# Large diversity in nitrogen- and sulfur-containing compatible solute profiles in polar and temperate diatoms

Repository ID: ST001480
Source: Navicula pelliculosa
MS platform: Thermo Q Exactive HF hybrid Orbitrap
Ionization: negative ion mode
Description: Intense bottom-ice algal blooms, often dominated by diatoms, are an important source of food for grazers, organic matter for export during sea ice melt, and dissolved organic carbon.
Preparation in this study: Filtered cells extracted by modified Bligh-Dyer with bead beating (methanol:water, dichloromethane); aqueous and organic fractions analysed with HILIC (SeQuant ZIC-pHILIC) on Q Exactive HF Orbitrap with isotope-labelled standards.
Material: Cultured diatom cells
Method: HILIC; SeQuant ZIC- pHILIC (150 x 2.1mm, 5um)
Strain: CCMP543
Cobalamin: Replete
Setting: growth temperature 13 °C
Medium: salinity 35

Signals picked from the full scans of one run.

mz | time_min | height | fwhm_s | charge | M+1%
61.987 | 0.08 | 4.4e7 | 3 | - | -
68.013 | 0.08 | 1.4e7 | 3 | - | -
122.035 | 0.08 | 1.2e7 | 3 | - | -
145.051 | 0.08 | 1.2e7 | 5 | - | -
131.035 | 0.08 | 1.0e7 | 4 | - | -
136.051 | 0.08 | 9.2e6 | 5 | - | -
82.029 | 0.08 | 6.8e6 | 3 | - | -
85.998 | 0.08 | 6.8e6 | 3 | - | -
108.019 | 0.08 | 6.1e6 | 4 | - | -
157.051 | 0.08 | 5.5e6 | 6 | - | -
69.008 | 0.08 | 4.9e6 | 3 | - | -
98.024 | 0.08 | 4.7e6 | 3 | - | -
86.024 | 0.08 | 4.2e6 | 3 | - | -
171.067 | 0.08 | 3.9e6 | 5 | - | -
96.008 | 0.08 | 3.2e6 | 3 | - | -
99.925 | 0.08 | 2.0e6 | 4 | - | -
72.992 | 0.08 | 2.0e6 | 3 | - | -
75.008 | 0.08 | 1.8e6 | 3 | - | -
114.019 | 0.08 | 1.7e6 | 3 | - | -
74.024 | 0.08 | 1.5e6 | 5 | - | -
143.035 | 0.08 | 1.1e6 | 6 | - | -
112.039 | 0.08 | 1.1e6 | 3 | - | -
100.003 | 0.08 | 1.1e6 | 3 | - | -
154.061 | 0.08 | 1.0e6 | 5 | - | -
115.920 | 0.08 | 1.0e6 | 3 | - | -
141.020 | 0.08 | 7.9e5 | 3 | - | -
116.927 | 0.10 | 3.8e7 | 4 | - | -
80.964 | 0.10 | 1.3e7 | 3 | - | -
156.012 | 0.10 | 1.3e7 | 219 | 1 | 6
71.013 | 0.10 | 3.1e6 | 3 | - | -
96.959 | 0.10 | 3.1e6 | 4 | - | -
135.944 | 0.10 | 2.9e6 | 6 | - | -
184.007 | 0.10 | 2.0e6 | 4 | 1 | 5
115.003 | 0.10 | 1.6e6 | 4 | - | -
82.953 | 0.10 | 1.2e6 | 3 | - | -
161.913 | 0.10 | 1.2e6 | 3 | - | -
73.028 | 0.10 | 1.2e6 | 4 | - | -
137.940 | 0.10 | 1.1e6 | 5 | - | -
87.008 | 0.10 | 9.8e5 | 4 | - | -
85.028 | 0.10 | 9.2e5 | 6 | - | -
72.008 | 0.10 | 8.7e5 | 3 | - | -
88.003 | 0.10 | 7.4e5 | 6 | - | -
88.039 | 0.13 | 2.2e7 | 3 | - | -
60.008 | 0.16 | 3.8e6 | 22 | - | -
60.983 | 0.21 | 1.1e6 | 11 | - | -
107.035 | 0.21 | 1.0e6 | 6 | - | -
61.000 | 0.29 | 1.0e6 | 23 | - | -
212.075 | 0.32 | 8.9e7 | 30 | 1 | 10
60.983 | 0.46 | 9.1e5 | 6 | - | -
106.040 | 0.47 | 5.5e6 | 6 | - | -
83.024 | 0.47 | 1.7e6 | 7 | - | -
107.035 | 0.47 | 9.4e5 | 6 | - | -
109.040 | 0.47 | 9.0e5 | 7 | - | -
61.000 | 0.57 | 1.2e6 | 22 | - | -
60.982 | 0.59 | 1.1e6 | 5 | - | -
194.905 | 0.60 | 1.9e6 | 93 | - | -
60.983 | 0.63 | 1.1e6 | 6 | - | -
60.983 | 0.80 | 1.1e6 | 14 | - | -
109.040 | 0.82 | 1.1e6 | 14 | - | -
65.013 | 0.82 | 7.8e5 | 5 | - | -
61.000 | 0.88 | 1.2e6 | 27 | - | -
106.040 | 0.94 | 6.1e6 | 4 | - | -
107.035 | 0.94 | 1.3e6 | 4 | - | -
91.029 | 0.94 | 8.9e5 | 4 | - | -
132.056 | 0.94 | 8.1e5 | 4 | - | -
61.987 | 0.97 | 2.8e6 | 5 | - | -
61.987 | 1.03 | 2.8e6 | 19 | - | -
60.983 | 1.06 | 1.2e6 | 13 | - | -
60.983 | 1.23 | 1.1e6 | 10 | - | -
61.987 | 1.37 | 2.7e6 | 8 | - | -
61.001 | 1.39 | 1.0e6 | 9 | - | -
106.040 | 1.40 | 5.4e6 | 4 | 1 | 5
255.233 | 1.51 | 1.6e6 | 448 | - | -
60.983 | 1.65 | 1.3e6 | 21 | - | -
106.040 | 1.70 | 2.5e6 | 6 | - | -
283.022 | 1.73 | 1.4e6 | 7 | 1 | 12
60.983 | 1.84 | 1.1e6 | 22 | - | -
283.265 | 1.85 | 1.7e6 | 439 | - | -
247.170 | 1.85 | 1.4e6 | 6 | 1 | 17
61.001 | 1.87 | 1.0e6 | 11 | - | -
211.018 | 1.88 | 8.4e6 | 7 | 1 | 9
60.983 | 1.88 | 1.1e6 | 14 | - | -
199.170 | 1.92 | 2.1e7 | 6 | 1 | 13
106.040 | 1.95 | 1.3e7 | 4 | 1 | 5
83.024 | 1.95 | 3.1e6 | 6 | - | -
107.035 | 1.95 | 2.8e6 | 4 | - | -
109.040 | 1.95 | 1.9e6 | 4 | - | -
91.029 | 1.95 | 1.7e6 | 6 | - | -
132.056 | 1.95 | 1.4e6 | 7 | - | -
82.040 | 1.95 | 1.3e6 | 4 | - | -
65.013 | 1.95 | 1.3e6 | 7 | - | -
145.051 | 1.95 | 1.1e6 | 7 | - | -
92.024 | 1.95 | 8.6e5 | 5 | - | -
60.869 | 1.99 | 7.8e5 | 12 | - | -
171.138 | 2.01 | 4.3e6 | 6 | 1 | 11
61.987 | 2.04 | 2.9e6 | 41 | - | -
61.001 | 2.04 | 8.9e5 | 8 | - | -
208.072 | 2.05 | 1.1e6 | 6 | 1 | 11
242.990 | 2.05 | 9.6e5 | 12 | - | -
157.123 | 2.07 | 2.2e7 | 6 | 1 | 11
143.107 | 2.16 | 9.7e6 | 6 | 1 | 10
61.987 | 2.18 | 2.9e6 | 27 | - | -
83.024 | 2.19 | 1.9e6 | 5 | - | -
109.040 | 2.19 | 1.1e6 | 6 | - | -
91.029 | 2.19 | 7.7e5 | 6 | - | -
203.065 | 2.25 | 2.3e6 | 11 | 1 | 12
61.000 | 2.28 | 1.2e6 | 89 | - | -
60.983 | 2.28 | 8.4e5 | 8 | - | -
129.091 | 2.31 | 3.8e6 | 7 | 1 | 8
159.084 | 2.33 | 3.0e6 | 9 | 1 | 7
60.983 | 2.36 | 1.1e6 | 9 | - | -
61.001 | 2.37 | 9.5e5 | 6 | - | -
106.040 | 2.45 | 8.2e6 | 4 | - | -
149.060 | 2.45 | 5.6e6 | 7 | 1 | 12
107.035 | 2.45 | 1.6e6 | 4 | - | -
132.056 | 2.45 | 1.2e6 | 4 | - | -
120.056 | 2.45 | 7.7e5 | 6 | - | -
233.039 | 2.46 | 1.0e6 | 10 | - | -
114.935 | 2.48 | 8.1e5 | 145 | - | -
106.040 | 2.51 | 5.0e6 | 5 | 1 | 7
107.035 | 2.51 | 1.1e6 | 5 | - | -
91.029 | 2.51 | 8.2e5 | 5 | - | -
115.075 | 2.53 | 1.6e7 | 6 | 1 | 6
132.056 | 2.53 | 8.1e5 | 5 | - | -
60.983 | 2.59 | 1.1e6 | 10 | - | -
131.070 | 2.59 | 8.6e5 | 6 | - | -
211.018 | 2.60 | 2.8e6 | 8 | 1 | 9
297.135 | 2.65 | 1.2e6 | 6 | 1 | 21
193.087 | 2.66 | 1.0e6 | 4 | - | -
91.021 | 2.68 | 1.2e8 | 4 | 1 | 2
74.990 | 2.68 | 1.4e7 | 4 | - | -
92.021 | 2.68 | 6.5e6 | 4 | 1 | 8
93.000 | 2.68 | 2.9e6 | 4 | - | -
237.125 | 2.68 | 9.9e5 | 4 | - | -
173.118 | 2.68 | 7.6e5 | 4 | - | -
131.061 | 2.69 | 3.0e7 | 4 | 1 | 9
195.023 | 2.69 | 2.4e7 | 4 | 1 | 8
163.033 | 2.69 | 1.4e7 | 5 | 1 | 7
101.060 | 2.69 | 1.2e7 | 4 | - | -
121.028 | 2.69 | 3.4e6 | 4 | 1 | 7
209.045 | 2.69 | 1.4e6 | 4 | - | -
318.102 | 2.69 | 8.7e5 | 4 | - | -
227.140 | 2.69 | 7.4e5 | 4 | - | -
147.056 | 2.70 | 1.7e6 | 15 | 1 | 9
60.983 | 2.70 | 9.7e5 | 11 | - | -
359.208 | 2.70 | 8.1e5 | 4 | - | -
61.001 | 2.80 | 1.1e6 | 15 | - | -
106.040 | 2.96 | 4.9e6 | 17 | - | -
166.054 | 2.96 | 1.2e6 | 488 | - | -
194.905 | 3.01 | 9.5e5 | 86 | - | -
60.983 | 3.03 | 1.1e6 | 9 | - | -
106.040 | 3.04 | 5.2e6 | 4 | - | -
107.035 | 3.04 | 1.4e6 | 4 | - | -
132.056 | 3.04 | 9.0e5 | 4 | - | -
61.987 | 3.06 | 2.9e6 | 30 | - | -
91.021 | 3.07 | 1.9e6 | 19 | - | -
60.983 | 3.13 | 8.3e5 | 5 | - | -
61.001 | 3.23 | 1.1e6 | 12 | - | -
60.983 | 3.29 | 1.3e6 | 9 | - | -
60.983 | 3.32 | 1.1e6 | 9 | - | -
61.001 | 3.48 | 8.0e5 | 5 | - | -
61.987 | 3.52 | 3.6e6 | 46 | - | -
107.035 | 3.62 | 1.7e6 | 4 | - | -
132.056 | 3.62 | 8.6e5 | 5 | - | -
82.953 | 3.63 | 1.2e6 | 18 | - | -
61.002 | 3.65 | 9.4e5 | 8 | - | -
106.040 | 3.79 | 4.8e6 | 4 | - | -
83.024 | 3.79 | 1.2e6 | 8 | - | -
109.040 | 3.79 | 9.3e5 | 6 | - | -
60.984 | 3.94 | 9.1e5 | 10 | - | -
60.983 | 3.96 | 1.2e6 | 7 | - | -
106.040 | 3.99 | 9.2e6 | 6 | - | -
83.024 | 3.99 | 2.2e6 | 9 | - | -
107.035 | 3.99 | 1.9e6 | 6 | - | -
91.029 | 3.99 | 1.4e6 | 6 | - | -
82.040 | 3.99 | 1.2e6 | 7 | - | -
65.013 | 3.99 | 8.2e5 | 11 | - | -
92.024 | 3.99 | 7.9e5 | 8 | - | -
132.056 | 4.01 | 8.4e5 | 6 | - | -
61.000 | 4.05 | 1.3e6 | 95 | - | -
126.904 | 4.15 | 2.3e6 | 10 | - | -
60.983 | 4.16 | 1.1e6 | 9 | - | -
116.927 | 4.30 | 1.4e6 | 17 | - | -
61.987 | 4.32 | 6.8e7 | 18 | - | -
60.983 | 4.32 | 1.2e6 | 20 | - | -
161.913 | 4.32 | 9.2e5 | 15 | - | -
146.965 | 4.35 | 2.0e6 | 30 | - | -
337.907 | 4.45 | 8.0e5 | 249 | - | -
61.000 | 4.59 | 1.2e6 | 40 | - | -
60.984 | 4.59 | 8.1e5 | 6 | - | -
106.040 | 4.69 | 5.1e6 | 4 | - | -
116.927 | 4.69 | 1.5e6 | 13 | - | -
107.035 | 4.69 | 1.3e6 | 4 | - | -
132.056 | 4.69 | 7.7e5 | 4 | - | -
60.983 | 4.76 | 1.2e6 | 24 | - | -
109.040 | 4.80 | 8.1e5 | 17 | - | -
93.000 | 4.92 | 2.7e6 | 16 | - | -
106.040 | 5.00 | 7.9e6 | 7 | 1 | 6
107.035 | 5.00 | 1.9e6 | 8 | - | -
132.056 | 5.00 | 1.2e6 | 8 | - | -
60.983 | 5.01 | 1.2e6 | 11 | - | -
61.987 | 5.03 | 3.1e6 | 26 | - | -
91.029 | 5.04 | 8.7e5 | 12 | - | -
60.983 | 5.09 | 9.3e5 | 6 | - | -
194.905 | 5.12 | 8.3e5 | 129 | - | -
116.927 | 5.14 | 2.6e6 | 96 | - | -
61.000 | 5.15 | 1.1e6 | 23 | - | -
60.869 | 5.15 | 7.6e5 | 5 | - | -
60.983 | 5.18 | 1.1e6 | 6 | - | -
114.935 | 5.18 | 8.0e5 | 151 | - | -
83.024 | 5.21 | 1.9e6 | 4 | - | -
107.035 | 5.21 | 1.7e6 | 4 | - | -
60.983 | 5.26 | 1.2e6 | 21 | - | -
106.040 | 5.31 | 7.1e6 | 5 | - | -
107.035 | 5.31 | 1.9e6 | 4 | - | -
109.040 | 5.31 | 1.2e6 | 4 | - | -
91.029 | 5.31 | 8.6e5 | 4 | - | -
134.046 | 5.38 | 1.0e6 | 20 | - | -
61.987 | 5.46 | 3.0e6 | 19 | - | -
61.000 | 5.47 | 1.1e6 | 24 | - | -
107.035 | 5.47 | 1.0e6 | 4 | - | -
91.029 | 5.54 | 1.4e6 | 4 | - | -
82.040 | 5.54 | 1.2e6 | 4 | - | -
92.024 | 5.54 | 8.9e5 | 4 | - | -
89.023 | 5.55 | 1.0e6 | 21 | - | -
106.040 | 5.60 | 1.3e7 | 4 | 1 | 6
83.024 | 5.60 | 3.5e6 | 4 | - | -
107.035 | 5.60 | 3.0e6 | 4 | - | -
109.040 | 5.60 | 2.3e6 | 4 | - | -
82.040 | 5.60 | 2.0e6 | 4 | - | -
91.029 | 5.60 | 1.6e6 | 4 | - | -
132.056 | 5.60 | 1.3e6 | 4 | - | -
65.013 | 5.60 | 1.2e6 | 4 | - | -
145.051 | 5.60 | 1.2e6 | 6 | - | -
92.024 | 5.60 | 1.2e6 | 4 | - | -
81.045 | 5.60 | 8.5e5 | 5 | - | -
120.056 | 5.60 | 7.9e5 | 4 | - | -
68.013 | 5.60 | 7.6e5 | 6 | - | -
172.957 | 5.66 | 7.9e5 | 122 | - | -
61.000 | 5.69 | 1.1e6 | 20 | - | -
61.115 | 5.69 | 8.0e5 | 127 | - | -
60.869 | 5.69 | 7.5e5 | 5 | - | -
61.001 | 5.74 | 1.1e6 | 6 | - | -
89.023 | 5.75 | 1.2e6 | 28 | - | -
60.983 | 5.77 | 1.1e6 | 6 | - | -
60.983 | 5.88 | 1.0e6 | 8 | - | -
61.987 | 5.91 | 3.0e6 | 17 | - | -
106.040 | 5.92 | 6.3e6 | 4 | - | -
107.035 | 5.92 | 1.2e6 | 4 | - | -
132.056 | 5.92 | 8.5e5 | 4 | - | -
111.019 | 5.95 | 9.5e5 | 29 | - | -
61.001 | 5.97 | 1.2e6 | 25 | - | -
60.983 | 5.97 | 1.0e6 | 7 | - | -
60.983 | 5.97 | 7.5e5 | 5 | - | -
76.969 | 6.00 | 1.4e6 | 371 | - | -
94.979 | 6.11 | 9.5e6 | 489 | - | -
65.013 | 6.14 | 1.2e6 | 7 | - | -
82.040 | 6.14 | 8.5e5 | 4 | - | -
91.029 | 6.14 | 8.2e5 | 6 | - | -
60.983 | 6.17 | 1.2e6 | 10 | - | -
106.040 | 6.26 | 6.3e6 | 4 | - | -
62.996 | 6.33 | 7.6e6 | 519 | - | -
116.927 | 6.39 | 2.0e6 | 15 | - | -
106.040 | 6.42 | 4.9e6 | 6 | - | -
106.040 | 6.47 | 9.5e6 | 3 | 1 | 5
83.024 | 6.47 | 2.6e6 | 7 | - | -
107.035 | 6.47 | 1.9e6 | 4 | - | -
109.040 | 6.47 | 1.6e6 | 6 | - | -
91.029 | 6.47 | 1.3e6 | 4 | - | -
82.040 | 6.47 | 1.1e6 | 4 | - | -
132.056 | 6.47 | 9.9e5 | 4 | - | -
65.013 | 6.47 | 8.2e5 | 6 | - | -
92.024 | 6.47 | 8.2e5 | 6 | - | -
145.051 | 6.47 | 8.0e5 | 6 | - | -
61.987 | 6.51 | 2.8e6 | 11 | - | -
60.983 | 6.59 | 1.2e6 | 10 | - | -
116.927 | 6.60 | 1.9e6 | 9 | - | -
61.000 | 6.67 | 1.3e6 | 43 | - | -
60.983 | 6.71 | 9.3e5 | 14 | - | -
116.927 | 6.82 | 1.9e6 | 11 | - | -
60.869 | 6.84 | 7.4e5 | 25 | - | -
126.997 | 6.85 | 1.5e6 | 40 | - | -
61.987 | 6.87 | 3.1e6 | 13 | - | -
61.115 | 6.87 | 8.5e5 | 53 | - | -
61.001 | 6.90 | 9.9e5 | 11 | - | -
60.983 | 6.93 | 1.2e6 | 17 | - | -
60.983 | 7.04 | 1.4e6 | 21 | - | -
106.040 | 7.13 | 6.9e6 | 7 | - | -
107.035 | 7.13 | 1.7e6 | 7 | - | -
83.024 | 7.13 | 1.4e6 | 7 | - | -
301.684 | 7.13 | 1.2e6 | 68 | - | -
109.040 | 7.13 | 1.2e6 | 7 | - | -
132.056 | 7.13 | 1.1e6 | 6 | - | -
91.029 | 7.13 | 8.9e5 | 7 | - | -
305.680 | 7.16 | 8.1e5 | 68 | - | -
128.034 | 7.21 | 2.9e7 | 32 | 1 | 5
60.992 | 7.23 | 6.5e8 | 521 | - | -
60.983 | 7.29 | 1.2e6 | 10 | - | -
106.040 | 7.30 | 7.2e6 | 4 | - | -
107.035 | 7.30 | 1.7e6 | 7 | - | -
145.051 | 7.30 | 7.8e5 | 13 | - | -
120.056 | 7.30 | 7.7e5 | 5 | - | -
61.996 | 7.32 | 9.3e5 | 516 | - | -
303.682 | 7.33 | 1.3e6 | 68 | - | -
80.916 | 7.35 | 4.9e7 | 40 | - | -
140.918 | 7.35 | 3.4e6 | 41 | - | -
78.918 | 7.37 | 4.1e7 | 40 | - | -
160.842 | 7.37 | 9.9e5 | 37 | - | -
60.983 | 7.38 | 1.5e6 | 14 | - | -
142.916 | 7.44 | 3.4e6 | 47 | - | -
182.824 | 7.51 | 1.5e6 | 81 | - | -
106.040 | 7.52 | 4.8e6 | 5 | - | -
178.844 | 7.60 | 3.3e6 | 60 | - | -
180.842 | 7.60 | 3.2e6 | 55 | - | -
184.822 | 7.60 | 7.6e5 | 80 | - | -
180.826 | 7.65 | 8.4e5 | 80 | - | -
106.040 | 7.73 | 3.8e6 | 7 | - | -
60.983 | 7.73 | 1.1e6 | 10 | - | -
61.001 | 7.81 | 1.3e6 | 31 | - | -
61.995 | 7.82 | 1.0e7 | 519 | - | -
140.918 | 7.82 | 1.8e6 | 20 | - | -
61.115 | 7.82 | 7.9e5 | 16 | - | -
107.035 | 7.92 | 1.9e6 | 20 | - | -
91.029 | 7.92 | 9.0e5 | 20 | - | -
145.051 | 7.92 | 7.6e5 | 6 | - | -
61.001 | 7.96 | 1.1e6 | 14 | - | -
83.024 | 8.05 | 1.4e6 | 13 | - | -
60.983 | 8.05 | 1.1e6 | 20 | - | -
109.040 | 8.05 | 1.0e6 | 15 | - | -
78.918 | 8.09 | 1.0e7 | 17 | - | -
254.882 | 8.09 | 8.4e5 | 40 | - | -
61.115 | 8.10 | 7.5e5 | 25 | - | -
60.983 | 8.19 | 1.1e6 | 7 | - | -
252.884 | 8.21 | 7.7e5 | 37 | - | -
60.983 | 8.27 | 1.1e6 | 6 | - | -
136.891 | 8.30 | 1.3e6 | 55 | - | -
106.040 | 8.32 | 1.3e7 | 4 | 1 | 5
107.035 | 8.32 | 2.7e6 | 4 | - | -
83.024 | 8.32 | 1.7e6 | 7 | - | -
132.056 | 8.32 | 1.6e6 | 4 | - | -
109.040 | 8.32 | 1.6e6 | 5 | - | -
91.029 | 8.32 | 1.5e6 | 4 | - | -
145.051 | 8.32 | 1.1e6 | 4 | - | -
65.013 | 8.32 | 9.8e5 | 4 | - | -
92.024 | 8.32 | 9.6e5 | 4 | - | -
131.035 | 8.32 | 9.3e5 | 4 | - | -
121.051 | 8.32 | 9.3e5 | 4 | - | -
120.056 | 8.32 | 7.4e5 | 4 | - | -
169.833 | 8.38 | 7.7e5 | 27 | - | -
208.934 | 8.49 | 1.6e6 | 29 | - | -
134.894 | 8.51 | 4.0e6 | 55 | - | -
60.983 | 8.51 | 8.1e5 | 14 | - | -
132.867 | 8.52 | 9.0e5 | 23 | - | -
135.944 | 8.62 | 7.9e5 | 55 | - | -
94.924 | 8.63 | 1.5e6 | 22 | - | -
107.035 | 8.75 | 1.2e6 | 21 | - | -
145.051 | 8.75 | 8.4e5 | 10 | - | -
132.056 | 8.77 | 9.0e5 | 7 | - | -
132.867 | 8.82 | 1.0e6 | 20 | - | -
132.056 | 8.86 | 1.0e6 | 9 | 1 | 6
155.001 | 9.02 | 1.3e7 | 64 | 1 | 3
132.867 | 9.03 | 9.0e5 | 8 | - | -
256.094 | 9.11 | 9.0e5 | 17 | - | -
94.924 | 9.15 | 1.2e6 | 11 | - | -
80.916 | 9.15 | 9.5e5 | 4 | - | -
78.918 | 9.15 | 8.8e5 | 4 | - | -
72.942 | 9.26 | 7.7e5 | 20 | - | -
83.024 | 9.28 | 9.0e5 | 23 | - | -
72.942 | 9.31 | 8.3e5 | 7 | - | -
146.866 | 9.32 | 7.7e5 | 75 | - | -
171.066 | 9.37 | 8.4e5 | 13 | - | -
197.808 | 9.41 | 9.2e6 | 5 | - | -
160.841 | 9.41 | 8.8e6 | 4 | - | -
195.811 | 9.41 | 6.9e6 | 6 | - | -
61.987 | 9.41 | 3.2e6 | 26 | - | -
78.918 | 9.41 | 2.1e6 | 4 | - | -
80.916 | 9.41 | 2.1e6 | 4 | - | -
128.034 | 9.41 | 1.8e6 | 4 | 1 | 6
132.867 | 9.41 | 1.6e6 | 43 | - | -
134.864 | 9.41 | 1.2e6 | 82 | - | -
114.055 | 9.48 | 1.7e7 | 13 | 1 | 5
98.966 | 9.48 | 3.4e6 | 66 | - | -
96.969 | 9.50 | 8.0e6 | 68 | - | -
92.927 | 9.50 | 3.1e6 | 22 | - | -
94.924 | 9.50 | 2.2e6 | 21 | - | -
72.942 | 9.59 | 1.1e6 | 18 | - | -
70.945 | 9.60 | 1.3e6 | 33 | - | -
154.017 | 9.71 | 6.3e7 | 13 | 1 | 3
83.024 | 9.71 | 1.3e6 | 6 | - | -
132.056 | 9.71 | 8.2e5 | 8 | - | -
210.931 | 9.74 | 9.0e5 | 12 | - | -
208.934 | 9.75 | 2.5e6 | 13 | - | -
309.044 | 9.75 | 2.1e6 | 13 | 1 | 6
211.976 | 9.75 | 1.1e6 | 13 | - | -
129.018 | 9.77 | 3.2e6 | 14 | 1 | 6
191.019 | 9.77 | 1.4e6 | 14 | 1 | 10
331.026 | 9.77 | 1.2e6 | 10 | 1 | 9
167.020 | 9.79 | 1.5e6 | 7 | - | -
135.029 | 9.80 | 2.0e7 | 13 | 1 | 4
106.040 | 9.83 | 9.8e6 | 7 | 1 | 4
